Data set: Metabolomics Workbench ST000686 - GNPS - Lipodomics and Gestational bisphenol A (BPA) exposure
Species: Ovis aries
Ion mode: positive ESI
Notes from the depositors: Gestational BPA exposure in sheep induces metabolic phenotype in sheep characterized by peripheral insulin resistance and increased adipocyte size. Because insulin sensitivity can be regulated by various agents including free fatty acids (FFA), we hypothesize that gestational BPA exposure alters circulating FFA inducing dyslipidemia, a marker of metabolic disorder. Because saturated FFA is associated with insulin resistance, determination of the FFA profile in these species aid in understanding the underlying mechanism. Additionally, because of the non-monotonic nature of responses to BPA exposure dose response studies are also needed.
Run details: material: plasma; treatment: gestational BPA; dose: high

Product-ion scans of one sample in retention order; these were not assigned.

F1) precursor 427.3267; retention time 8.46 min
(93.074,1),(118.921,1),(121.101,2),(136.930,2),(139.113,2),(162.945,15),(180.955,1),(184.074,2),(185.116,19),(198.963,1),(203.125,3),(222.018,5),(240.030,2),(244.139,1),(262.975,1),(264.266,13),(265.270,3),(297.241,4),(301.141,1),(304.202,2),(315.252,2),(335.259,1),(340.253,1),(344.985,1),(376.392,1),(418.322,22),(418.822,10),(427.326,100)

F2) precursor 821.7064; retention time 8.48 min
(614.625,1),(638.584,2),(638.643,6),(762.581,4),(762.633,21),(821.707,100)

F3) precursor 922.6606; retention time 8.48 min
(654.615,5),(778.608,17),(837.683,70),(922.661,100)

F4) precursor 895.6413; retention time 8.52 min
(654.613,14),(778.606,24),(810.596,4),(837.681,58),(895.639,100)

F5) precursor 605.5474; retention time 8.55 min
(123.116,1),(223.052,1),(247.241,1),(264.269,2),(265.272,1),(267.265,1),(271.205,1),(279.113,2),(335.178,1),(441.290,1),(587.585,1),(605.548,100)

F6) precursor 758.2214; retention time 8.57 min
(147.065,2),(149.043,1),(184.072,4),(207.031,1),(221.083,3),(225.042,1),(266.999,1),(281.051,16),(295.103,1),(299.062,3),(326.965,1),(341.017,7),(355.070,6),(359.028,1),(415.036,6),(429.088,10),(475.003,1),(503.108,13),(741.196,1),(758.222,100)

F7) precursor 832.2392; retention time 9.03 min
(184.072,2),(221.083,3),(266.997,1),(281.050,7),(295.102,1),(299.061,1),(341.016,2),(355.068,25),(359.027,1),(400.982,1),(415.035,2),(429.086,5),(503.106,4),(577.125,2),(649.514,3),(773.504,3),(815.208,1),(832.239,100)

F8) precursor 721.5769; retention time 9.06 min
(59.062,2),(347.292,1),(397.273,11),(451.220,1),(580.533,1),(721.575,100)

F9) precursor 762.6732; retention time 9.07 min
(100.112,14),(184.072,100),(185.076,3),(333.170,4),(702.575,3),(762.673,88)

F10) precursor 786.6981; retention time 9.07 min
(88.112,7),(184.072,100),(685.552,17),(699.593,7),(786.693,76)

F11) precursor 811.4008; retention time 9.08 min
(184.072,48),(185.074,4),(606.550,4),(628.534,8),(707.526,6),(709.375,43),(751.475,3),(752.528,18),(793.156,3),(811.404,100)

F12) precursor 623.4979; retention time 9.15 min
(255.283,1),(265.254,1),(267.211,1),(268.299,10),(269.301,7),(286.309,1),(287.315,2),(339.290,2),(341.302,1),(354.370,3),(355.376,3),(513.500,1),(531.507,2),(545.281,1),(545.554,2),(563.125,1),(563.282,1),(563.345,1),(563.552,2),(563.862,1),(564.130,1),(567.305,1),(605.601,1),(605.642,18),(606.624,2),(621.497,1),(621.655,2),(623.502,100)
